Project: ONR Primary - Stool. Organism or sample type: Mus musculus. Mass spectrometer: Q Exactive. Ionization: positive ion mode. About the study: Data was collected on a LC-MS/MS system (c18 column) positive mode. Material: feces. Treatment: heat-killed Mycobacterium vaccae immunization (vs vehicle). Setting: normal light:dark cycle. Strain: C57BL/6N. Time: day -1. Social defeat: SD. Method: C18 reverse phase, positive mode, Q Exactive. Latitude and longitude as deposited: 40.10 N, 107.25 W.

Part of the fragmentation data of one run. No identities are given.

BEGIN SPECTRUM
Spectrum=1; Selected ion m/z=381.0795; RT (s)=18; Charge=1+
#M/Z	Relative
381.077	100
271.722	3
164.998	3
141.115	4
130.087	4
84.081	7
62.044	3
END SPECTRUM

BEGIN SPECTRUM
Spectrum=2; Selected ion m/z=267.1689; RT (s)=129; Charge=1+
#M/Z	Relative
267.168	100
196.094	10
166.049	10
154.084	10
97.952	8
86.097	12
84.081	9
70.066	16
56.050	6
END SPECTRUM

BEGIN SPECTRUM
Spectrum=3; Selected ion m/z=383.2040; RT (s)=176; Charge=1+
#M/Z	Relative
383.203	100
365.195	4
323.101	4
208.246	3
180.101	4
135.971	3
120.081	4
90.904	2
86.097	6
84.081	6
72.081	5
70.065	6
63.021	2
END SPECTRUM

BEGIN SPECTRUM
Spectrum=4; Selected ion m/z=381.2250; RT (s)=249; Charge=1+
#M/Z	Relative
381.225	100
363.301	6
159.117	5
147.117	5
145.102	3
138.830	3
125.060	4
107.085	5
105.070	3
95.086	5
91.055	3
89.107	4
86.096	3
84.081	4
72.081	7
70.066	3
69.070	3
67.055	4
END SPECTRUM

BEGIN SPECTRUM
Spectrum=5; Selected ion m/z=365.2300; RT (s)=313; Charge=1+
#M/Z	Relative
365.230	100
348.289	5
273.770	4
147.116	7
133.101	5
86.097	8
81.070	4
76.924	3
72.081	8
71.075	3
69.070	4
55.055	3
53.941	3
END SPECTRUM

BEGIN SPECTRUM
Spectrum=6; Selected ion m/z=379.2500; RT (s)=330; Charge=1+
#M/Z	Relative
379.247	100
173.134	11
149.926	7
132.023	7
116.852	7
END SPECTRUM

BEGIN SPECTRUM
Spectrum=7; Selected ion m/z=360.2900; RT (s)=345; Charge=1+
#M/Z	Relative
360.289	100
263.191	28
249.176	29
217.186	29
162.136	30
150.136	34
148.120	29
136.120	42
135.117	29
121.101	27
110.105	39
109.101	38
108.089	28
107.086	33
96.089	31
95.086	46
82.073	29
81.070	43
END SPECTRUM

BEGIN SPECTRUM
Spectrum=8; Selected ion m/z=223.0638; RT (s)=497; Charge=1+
#M/Z	Relative
223.064	100
207.575	40
145.012	39
114.809	43
97.333	37
92.736	36
72.483	34
54.443	36
END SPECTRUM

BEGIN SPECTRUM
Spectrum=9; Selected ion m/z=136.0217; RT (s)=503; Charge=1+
#M/Z	Relative
136.022	100
109.076	5
94.900	5
END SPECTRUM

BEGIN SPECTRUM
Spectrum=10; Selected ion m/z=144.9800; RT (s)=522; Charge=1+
#M/Z	Relative
144.982	3
121.966	100
103.956	12
62.930	18
END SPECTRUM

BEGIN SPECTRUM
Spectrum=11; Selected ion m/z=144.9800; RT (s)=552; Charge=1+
#M/Z	Relative
121.966	100
103.956	13
62.929	18
END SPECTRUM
